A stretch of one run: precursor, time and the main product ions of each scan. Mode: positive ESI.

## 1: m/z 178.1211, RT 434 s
112.985 9
119.047 38
122.906 4
131.001 10
135.095 12
135.929 8
149.012 10
155.973 8
158.048 7
162.065 7
178.119 100

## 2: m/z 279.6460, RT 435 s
80.058 36
95.086 55
97.099 38
104.107 80
112.987 62
118.917 53
130.997 68
136.928 46
162.946 70
184.070 100
192.954 36
193.986 46
240.099 51
241.105 55
252.103 36
252.139 46
261.179 42
276.086 49

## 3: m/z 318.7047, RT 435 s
97.989 13
119.087 11
151.111 11
184.078 11
194.171 11
225.138 11
230.150 11
248.162 38
257.166 23
263.173 12
295.682 40
296.190 12
298.189 24
304.693 30
307.196 100
307.695 95
308.199 39
316.201 17

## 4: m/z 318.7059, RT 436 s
97.990 15
107.085 10
121.081 7
163.024 7
235.028 8
239.158 20
257.166 15
257.226 8
275.173 11
298.692 11
299.150 8
307.198 100
307.697 33
308.810 9
309.694 8
315.147 8
316.210 30
316.700 9

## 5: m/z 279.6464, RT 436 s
87.096 34
98.971 29
104.102 36
111.980 39
121.099 36
131.001 33
153.059 30
175.042 35
179.185 42
184.072 100
192.978 37
203.177 45
218.031 31
240.101 52
244.025 45
249.109 35
253.042 46
257.991 35

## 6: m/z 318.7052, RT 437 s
95.084 9
119.078 12
129.023 11
133.098 20
149.148 10
226.965 11
242.013 14
248.159 20
259.022 11
286.684 23
307.126 13
307.162 12
307.200 100
307.697 66
308.200 16
316.196 15
316.711 13
317.200 11

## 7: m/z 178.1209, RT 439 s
84.940 9
98.975 8
119.051 9
126.976 10
135.919 5
136.923 4
149.012 7
155.932 6
155.972 6
168.008 9
178.119 100

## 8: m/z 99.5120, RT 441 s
78.003 46
78.999 54
87.003 100
88.002 42
94.007 89
96.006 17
97.006 91

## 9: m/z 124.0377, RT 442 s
115.961 4
124.038 100

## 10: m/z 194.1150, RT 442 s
125.964 8
126.969 6
129.959 13
135.043 28
138.902 6
170.980 7
171.006 10
172.012 16
194.115 100

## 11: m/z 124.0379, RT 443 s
80.051 20
83.053 5
96.042 6
113.961 10
124.037 100

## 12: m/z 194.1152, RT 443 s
108.054 10
128.989 6
135.043 58
136.936 6
151.062 12
152.937 5
153.935 7
154.963 4
171.991 5
175.104 11
182.076 7
185.050 8
186.116 9
194.117 100

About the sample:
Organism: Mus musculus
MS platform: maXis
Preparation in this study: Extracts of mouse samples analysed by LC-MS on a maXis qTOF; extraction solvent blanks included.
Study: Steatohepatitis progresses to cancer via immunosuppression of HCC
